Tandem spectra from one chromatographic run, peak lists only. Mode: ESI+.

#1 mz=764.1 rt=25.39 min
764.1	999
98.5	533
112.4	346
762.0	272
70.7	262
762.5	250
91.5	235
135.2	192
164.1	170
226.7	160

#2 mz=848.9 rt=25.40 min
91.5	999
226.7	847
363.1	294
431.7	187
294.8	120
159.0	97
134.2	75
292.7	68
145.1	61
101.5	59

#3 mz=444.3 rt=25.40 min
444.3	999
444.2	134
375.4	81
244.9	74
99.4	54
442.8	54
272.9	51
444.4	51
174.0	48
60.8	46

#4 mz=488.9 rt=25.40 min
488.9	999
91.5	238
165.1	173
193.9	152
488.9	92
226.7	67
81.6	58
97.5	53
165.1	49
216.7	47

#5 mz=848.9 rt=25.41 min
91.5	999
226.7	687
431.7	285
363.1	242
158.9	224
294.8	114
848.9	82
157.0	79
846.7	66
846.6	65

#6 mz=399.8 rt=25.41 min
399.8	999
81.6	131
91.5	117
101.5	99
118.3	53
177.0	52
264.9	47
95.5	45
113.3	43
216.9	43

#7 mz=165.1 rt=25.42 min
124.3	999
107.4	169
120.3	158
57.8	140
95.5	121
83.6	110
125.3	110
119.3	88
148.3	51

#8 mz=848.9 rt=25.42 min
91.5	999
226.7	574
431.7	261
363.1	167
158.9	151
173.0	98
294.7	55
212.9	54
656.1	52
500.6	49

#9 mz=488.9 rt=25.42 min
488.9	999
165.1	366
193.9	128
159.0	102
192.9	89
226.7	89
81.6	85
215.8	85
336.2	83
488.9	79

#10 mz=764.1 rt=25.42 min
764.1	999
135.2	369
762.0	285
112.4	239
98.5	204
762.5	179
226.7	150
764.2	122
57.8	118
70.7	116

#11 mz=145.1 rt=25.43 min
132.1	999
63.7	631
122.2	275
104.3	159

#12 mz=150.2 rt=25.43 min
150.2	999
135.2	328
134.2	228
79.6	156
120.3	134
109.2	118
80.6	70
106.4	70
136.2	70
118.3	68

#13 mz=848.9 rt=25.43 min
91.5	999
226.7	938
363.1	358
431.7	247
158.9	186
294.8	137
157.0	104
174.0	97
500.6	82
133.1	69

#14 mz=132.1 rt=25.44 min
63.7	999
65.6	365
59.8	148
86.6	43
105.4	39
46.9	34
60.8	27
58.8	26
72.7	26
56.8	24

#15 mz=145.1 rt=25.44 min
63.7	999
132.1	670
122.2	292
104.3	80

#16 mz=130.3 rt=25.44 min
88.6	999
130.3	557
46.9	288
60.8	213
59.8	171
83.6	88
89.6	72
90.5	64
130.2	27
66.6	24

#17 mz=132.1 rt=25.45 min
63.7	999
65.6	280
59.8	122
70.7	40
88.6	30
57.8	24
58.8	21

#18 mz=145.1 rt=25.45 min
63.7	999
132.1	705
122.2	201
104.3	99

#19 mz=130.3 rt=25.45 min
88.6	999
130.3	967
60.8	267
59.8	126
83.6	114
46.9	109
86.5	94
84.6	89
86.6	89
61.8	86

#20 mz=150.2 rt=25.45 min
150.2	999
135.2	370
106.4	142
79.6	125
77.6	119
134.2	112
92.5	88
122.3	73
80.6	72
109.2	70

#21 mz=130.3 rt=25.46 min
88.6	999
130.3	383
60.8	175
46.9	150
86.6	85
74.7	54
89.6	51
59.8	37

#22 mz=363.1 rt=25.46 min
91.5	999
158.9	423
226.7	178
159.9	36
92.5	25
90.5	21
132.2	21
333.3	20

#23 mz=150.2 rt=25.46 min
150.2	999
135.2	174
109.2	146
134.2	141
105.4	124
65.6	98
106.4	90
108.4	88
120.3	88
102.4	77

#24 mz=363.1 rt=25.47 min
91.5	999
158.9	331
226.7	219
92.4	29

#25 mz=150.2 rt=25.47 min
150.2	999
134.2	415
122.3	330
135.2	173
109.2	163
93.5	143
79.6	137
107.4	123
91.5	89
65.6	66

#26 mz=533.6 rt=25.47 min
533.6	999
91.5	150
265.9	89
533.7	62
130.2	61
118.3	49
261.8	49
236.9	47
102.5	46
423.1	46

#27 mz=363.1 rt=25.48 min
91.5	999
159.0	394
226.7	144

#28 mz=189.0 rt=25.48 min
188.9	999
171.0	588
118.3	333
116.3	195
115.3	144
89.5	138
117.3	100
91.5	84
143.2	78
128.2	70

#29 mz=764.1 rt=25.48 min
764.1	999
98.5	942
112.4	381
135.2	354
762.0	341
762.5	296
226.7	217
70.7	119
118.3	102
57.8	94

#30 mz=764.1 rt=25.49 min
764.1	999
98.5	365
135.2	252
762.5	190
762.0	171
70.7	133
112.4	133
124.3	127
762.0	114
764.2	110

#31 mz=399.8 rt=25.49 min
399.8	999
81.6	134
97.5	88
46.9	77
109.4	77
71.7	69
59.8	65
174.0	60
198.9	57
94.5	55

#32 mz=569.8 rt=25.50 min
226.7	999
91.5	482
159.0	226
569.4	51
294.8	40
227.7	37
174.0	27
55.8	26
157.0	26
299.1	24

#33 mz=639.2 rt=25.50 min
226.7	999
91.5	653
159.0	167
638.9	142
636.9	68
101.5	43
161.0	36
294.8	36
411.0	33
427.2	32

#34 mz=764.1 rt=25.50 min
764.1	999
98.5	537
226.7	162
57.8	128
112.4	126
762.0	123
135.2	110
113.4	103
762.5	82
70.7	76

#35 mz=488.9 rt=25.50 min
488.9	999
81.6	218
165.1	187
193.9	99
81.5	88
158.9	70
166.1	69
459.5	67
117.3	59
209.4	51

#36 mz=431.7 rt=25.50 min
91.5	999
159.0	773
226.7	507
101.5	94
430.1	77
59.8	34
159.9	31
432.1	23

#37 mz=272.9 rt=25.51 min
272.9	999
273.0	80
272.9	77
119.2	75
182.0	69
190.0	56
178.9	53
257.9	53
172.9	50
160.1	32

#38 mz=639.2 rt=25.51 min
226.7	999
91.5	540
158.9	151
638.9	81
133.2	28
638.8	28
179.0	26
243.9	25
415.9	24
59.8	23

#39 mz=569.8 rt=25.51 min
226.7	999
91.5	510
159.0	252
227.7	51
108.4	48
569.4	41
174.0	36
159.9	33
157.0	29
55.8	29

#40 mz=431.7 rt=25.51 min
91.5	999
158.9	884
226.7	521
101.5	134
430.1	75
59.8	30
432.1	22

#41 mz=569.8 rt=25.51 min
226.7	999
91.5	409
159.0	207
228.7	61
569.4	56
339.3	37
165.1	33
568.3	32
448.3	29
415.9	28

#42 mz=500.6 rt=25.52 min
91.5	999
226.7	881
158.9	757
500.2	50
294.8	41
92.5	37
193.0	37
148.2	36
133.2	33
186.0	30

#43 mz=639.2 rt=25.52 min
226.7	999
91.5	375
158.9	93
638.9	80
227.7	72
294.8	56
636.9	47
162.0	36
201.0	33
467.7	31

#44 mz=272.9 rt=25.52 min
272.9	999
132.1	220
226.8	117
130.2	106
63.7	103
255.9	103
94.5	97
204.9	92
272.9	81
147.1	75

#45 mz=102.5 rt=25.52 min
102.5	999
59.8	388
74.7	275
58.8	157
72.7	57
60.8	31
60.8	20
46.9	15
60.8	13
77.6	12

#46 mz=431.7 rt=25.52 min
91.5	999
158.9	836
226.7	533
430.1	115
101.5	71
59.8	38
432.1	33
227.7	26
154.1	23
87.6	23

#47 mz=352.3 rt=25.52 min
81.6	999
193.9	530
94.5	344
165.1	217
81.5	115
150.1	115
122.3	108
243.9	77
166.1	70
209.9	69

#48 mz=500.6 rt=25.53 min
226.7	999
91.5	793
159.0	678
159.9	44
227.7	41
161.0	37
224.7	35
151.1	32
200.8	30
429.1	30

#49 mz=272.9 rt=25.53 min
272.9	999
134.2	140
144.1	124
65.7	108
159.1	103
104.3	100
188.9	92
122.2	90
59.8	87
172.0	82

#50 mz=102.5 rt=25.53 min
102.5	999
59.8	301
74.7	264
58.8	199
72.7	150
73.7	43
60.8	35
46.9	29
60.8	18
75.7	17

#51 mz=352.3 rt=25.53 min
81.6	999
193.9	577
94.5	281
165.1	191
150.1	129
95.5	104
108.4	86
191.9	58
150.0	48
197.9	47

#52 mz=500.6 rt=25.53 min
226.7	999
91.5	840
159.0	792
228.7	51
101.5	49
227.7	38
224.7	34
98.5	28
460.5	27
262.9	26

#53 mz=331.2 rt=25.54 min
331.2	999
158.1	107
165.0	92
299.0	89
193.9	67
200.9	63
157.1	61
161.1	60
272.9	60
101.5	54

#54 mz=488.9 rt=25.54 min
488.9	999
193.9	223
81.6	152
165.1	152
81.5	85
101.5	85
91.5	83
216.9	75
189.9	70
123.3	56

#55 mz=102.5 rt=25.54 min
102.5	999
74.7	266
59.8	262
58.8	189
72.7	62
60.8	14
60.0	6

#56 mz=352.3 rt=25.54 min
81.6	999
193.9	730
165.1	216
150.1	155
122.3	140
94.5	109
108.4	107
123.3	81
209.9	79
136.2	78

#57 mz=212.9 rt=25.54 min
212.9	999
169.0	680
170.0	532
197.9	430
144.2	256
171.0	108
155.1	89
143.2	86
118.3	68
143.1	68

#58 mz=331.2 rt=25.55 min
331.2	999
299.0	102
91.5	74
331.1	62
89.6	55
272.9	54
119.3	52
231.8	52
183.0	48
129.1	46

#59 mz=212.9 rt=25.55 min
212.9	999
197.9	253
169.0	243
170.0	198
144.2	99
198.9	50
155.1	40
171.0	32
117.3	24
115.3	23

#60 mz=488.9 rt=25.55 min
488.9	999
193.9	192
81.6	182
165.1	139
192.9	75
91.5	63
237.8	58
159.0	54
247.9	51
94.5	49

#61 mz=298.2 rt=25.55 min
298.2	999
74.7	294
91.5	217
57.8	97
298.0	80
69.7	61
93.4	61
132.1	61
162.0	54
88.5	49

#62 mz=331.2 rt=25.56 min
331.2	999
299.0	214
301.0	130
316.1	102
99.4	98
170.0	91
246.9	91
63.7	88
184.0	88
233.9	88

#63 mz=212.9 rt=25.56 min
212.9	999
170.0	676
169.0	631
197.9	368
115.3	164
144.2	154
155.1	126
118.3	88
128.2	58
116.3	45

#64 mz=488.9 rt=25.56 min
488.9	999
193.9	125
91.5	119
165.1	113
81.5	79
81.6	76
216.8	51
488.9	50
209.9	48
108.4	46

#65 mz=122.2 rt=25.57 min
63.7	999
106.4	627
65.6	622
77.6	285
65.7	237
79.6	180
53.8	145
50.8	121
107.4	121
78.6	118

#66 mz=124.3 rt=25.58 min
124.3	999
65.6	102
107.4	100
78.6	95
107.4	86
83.6	79

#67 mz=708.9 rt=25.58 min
226.7	999
91.5	433
708.7	145
158.9	131
363.1	80
227.7	50
706.6	43
707.1	41
294.0	36
292.7	35

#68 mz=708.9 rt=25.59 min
226.7	999
91.5	730
708.7	190
363.1	142
159.0	122
706.6	111
227.7	93
294.8	66
174.0	50
431.7	50

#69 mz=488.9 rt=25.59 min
488.9	999
193.9	275
216.7	203
165.1	197
81.5	121
91.5	107
81.6	86
209.9	84
488.9	83
181.0	75

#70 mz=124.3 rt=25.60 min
124.3	999
84.6	291
83.6	277
65.6	148
82.6	95
78.6	78
95.5	76
80.6	72
107.4	53

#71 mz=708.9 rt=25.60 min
226.7	999
91.5	617
158.9	127
294.8	51
708.7	39
175.0	38
200.0	38
227.7	37
89.6	35
133.2	34

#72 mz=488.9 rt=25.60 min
488.9	999
193.9	174
165.1	101
81.6	94
159.0	81
302.0	70
197.9	67
194.9	63
150.1	58
459.4	55

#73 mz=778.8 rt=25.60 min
226.7	999
91.5	428
363.1	215
778.7	167
158.9	113
431.7	111
204.9	66
228.7	64
776.6	62
227.7	50

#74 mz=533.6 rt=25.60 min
533.6	999
91.5	110
158.9	108
107.3	65
118.3	64
378.6	64
533.7	62
431.1	61
258.9	57
67.7	55

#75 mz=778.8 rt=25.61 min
91.5	999
226.7	951
363.1	521
431.7	188
778.7	175
158.9	173
294.8	140
158.9	81
292.7	78
776.6	78

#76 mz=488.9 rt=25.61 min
488.9	999
81.6	215
193.9	186
158.9	130
165.1	127
488.9	73
91.5	64
150.1	58
81.5	51
233.9	51

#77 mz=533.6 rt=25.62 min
533.6	999
91.5	92
533.7	71
133.2	57
137.7	57
223.9	55
182.9	48
197.9	47
462.6	47
195.9	46

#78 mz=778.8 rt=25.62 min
226.7	999
91.5	592
363.1	303
156.9	141
778.7	119
158.9	110
294.7	73
179.9	72
776.6	59
178.9	57

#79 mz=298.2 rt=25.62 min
298.2	999
74.7	155
298.0	112
58.8	87
57.8	85
89.6	84
115.4	75
159.9	71
110.4	61
96.5	59

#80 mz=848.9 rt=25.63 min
91.5	999
226.7	563
363.1	271
431.7	263
158.9	251
294.8	157
297.9	110
848.9	90
57.8	81
511.2	71

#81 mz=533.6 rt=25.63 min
533.6	999
91.5	199
533.7	106
188.9	92
294.0	75
226.7	67
195.9	60
159.0	56
258.7	49
268.0	49

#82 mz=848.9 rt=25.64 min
91.5	999
226.7	628
431.7	218
363.1	167
159.0	165
294.8	113
227.7	105
846.8	74
174.0	65
363.1	59

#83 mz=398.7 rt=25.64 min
81.6	999
59.8	978
193.9	559
190.9	548
65.7	473
226.7	473
165.1	462
184.0	451
101.5	440
91.5	430

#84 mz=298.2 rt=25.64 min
298.2	999
172.0	142
95.5	118
58.8	92
162.0	82
72.7	78
298.0	72
75.7	68
186.9	62
91.5	54

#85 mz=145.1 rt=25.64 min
132.1	999
63.7	693
122.2	288
104.3	138

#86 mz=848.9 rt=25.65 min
91.5	999
226.7	819
431.7	580
159.0	347
363.1	177
292.7	113
846.8	100
294.8	88
432.7	73
111.4	70

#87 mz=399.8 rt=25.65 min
399.8	999
81.6	230
193.9	115
108.4	82
95.5	78
122.3	75
174.0	75
399.7	71
94.5	70
109.4	66

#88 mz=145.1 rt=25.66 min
63.7	999
132.1	845
122.2	296
104.3	129

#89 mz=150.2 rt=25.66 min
150.2	999
135.2	307
134.2	168
79.6	89
91.5	84
120.3	82
78.6	54
148.2	49
63.7	46
106.4	46

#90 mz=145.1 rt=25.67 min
63.7	999
132.1	908
122.2	291
104.3	127
123.2	26

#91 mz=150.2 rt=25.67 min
150.2	999
135.2	514
134.2	223
150.1	174
65.6	144
150.1	118
91.5	105
95.5	91
120.3	88
136.2	88

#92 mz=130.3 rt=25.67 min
88.6	999
130.3	522
59.8	345
89.6	160
46.9	153
90.5	128
63.7	103
103.4	61
56.8	58
130.3	53

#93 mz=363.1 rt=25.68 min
91.5	999
159.0	445
226.7	206

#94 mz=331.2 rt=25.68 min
331.2	999
158.1	146
156.1	102
257.9	101
111.4	70
171.0	70
258.0	68
143.2	62
171.0	60
193.9	60

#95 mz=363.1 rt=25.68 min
91.5	999
158.9	384
226.7	150

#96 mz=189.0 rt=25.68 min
188.9	999
171.0	290
118.3	277
91.5	196
143.2	115
117.3	91
89.5	75
169.0	70
115.3	69
154.1	62

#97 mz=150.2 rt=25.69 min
150.2	999
135.2	221
106.4	115
134.2	111
92.5	103
77.6	82
109.2	82
122.3	77
110.4	53
79.6	48

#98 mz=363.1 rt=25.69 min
91.5	999
159.0	359
226.7	152

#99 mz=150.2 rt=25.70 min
150.2	999
135.2	401
79.6	182
120.3	125
106.4	80
134.2	76
122.3	74
121.3	72
108.4	70
94.5	68

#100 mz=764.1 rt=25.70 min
764.1	999
98.5	787
57.8	328
149.1	145
175.0	141
135.2	126
762.2	123
112.4	122
226.7	106
124.3	105

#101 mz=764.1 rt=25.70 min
764.1	999
98.5	626
135.2	318
112.4	130
105.4	125
57.8	119
81.6	111
231.9	98
762.0	94
149.1	91

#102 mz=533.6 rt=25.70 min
533.6	999
159.0	181
91.5	157
226.7	99
533.7	75
235.9	73
157.0	64
279.9	64
191.9	63
274.0	63

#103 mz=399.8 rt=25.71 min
399.8	999
81.6	218
165.1	148
95.5	127
143.2	101
193.9	99
123.3	95
300.0	85
195.0	80
311.2	80

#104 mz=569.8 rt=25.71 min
226.7	999
91.5	499
158.9	189
569.4	71
227.7	48
59.8	29
174.0	28
69.7	23
131.2	23
156.9	21

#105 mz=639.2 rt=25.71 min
226.7	999
91.5	398
158.9	127
638.9	116
363.1	55
174.0	43
638.8	38
170.0	36
93.4	31
292.7	27

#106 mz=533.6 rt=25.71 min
533.6	999
533.7	133
100.5	92
159.0	84
531.7	84
97.5	66
221.9	65
171.0	63
133.1	61
533.8	61

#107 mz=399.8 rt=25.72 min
399.8	999
81.6	217
94.5	199
59.8	102
136.2	91
150.1	82
399.7	73
185.0	71
102.5	68
174.0	68

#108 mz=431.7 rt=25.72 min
91.5	999
158.9	978
226.7	651
101.5	103
430.1	86
159.9	21

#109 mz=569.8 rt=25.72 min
226.7	999
91.5	435
159.0	198
569.4	49
227.7	35
228.7	26
95.5	23
102.5	22
161.1	22
220.9	20

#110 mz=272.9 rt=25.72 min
272.9	999
159.1	154
117.3	51
172.9	50
172.0	48
63.7	46
109.4	45
124.2	36
130.2	35
132.3	31

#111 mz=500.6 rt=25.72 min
226.7	999
158.9	605
91.5	540
227.7	47
60.8	47
174.0	43
294.8	43
190.9	37
149.2	31
89.6	30

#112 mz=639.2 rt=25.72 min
226.7	999
91.5	448
159.0	290
638.9	109
294.8	79
228.7	56
186.9	41
224.7	36
149.2	35
189.0	34

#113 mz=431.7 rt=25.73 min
91.5	999
159.0	749
226.7	661
101.5	100
430.1	73
227.7	26
159.9	26
432.1	20

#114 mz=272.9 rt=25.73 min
272.9	999
132.1	91
186.0	73
159.1	69
273.0	65
251.4	60
63.7	58
229.8	54
101.5	53
81.6	49

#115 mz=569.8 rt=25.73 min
226.7	999
91.5	553
158.9	281
569.4	57
174.0	41
227.7	41
224.7	31
217.0	30
157.0	29
197.9	25

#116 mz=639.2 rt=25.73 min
226.7	999
91.5	485
159.0	211
638.9	135
227.7	76
509.2	39
638.8	36
294.8	36
636.9	33
292.7	31

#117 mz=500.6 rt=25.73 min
226.7	999
159.0	826
91.5	785
227.7	79
224.7	44
69.7	35
188.0	32
229.9	32
157.0	31
203.9	30

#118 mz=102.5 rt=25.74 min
102.5	999
74.7	357
59.8	324
58.8	210
72.7	46
60.8	21
73.7	18
46.9	16
87.8	14
102.5	10

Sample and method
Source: Pseudomonas aeruginosa
Acquired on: timsTOF Pro
Preparation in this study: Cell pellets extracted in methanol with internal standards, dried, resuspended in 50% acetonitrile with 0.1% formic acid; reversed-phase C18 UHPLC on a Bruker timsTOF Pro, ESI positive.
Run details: method: reversed-phase C18 LC-MS, ESI positive, timsTOF Pro; material: bacterial cell pellet; extract: methanol; strain: isolate MHH16050; medium: LB medium; time: grown to OD600 about 2
Project: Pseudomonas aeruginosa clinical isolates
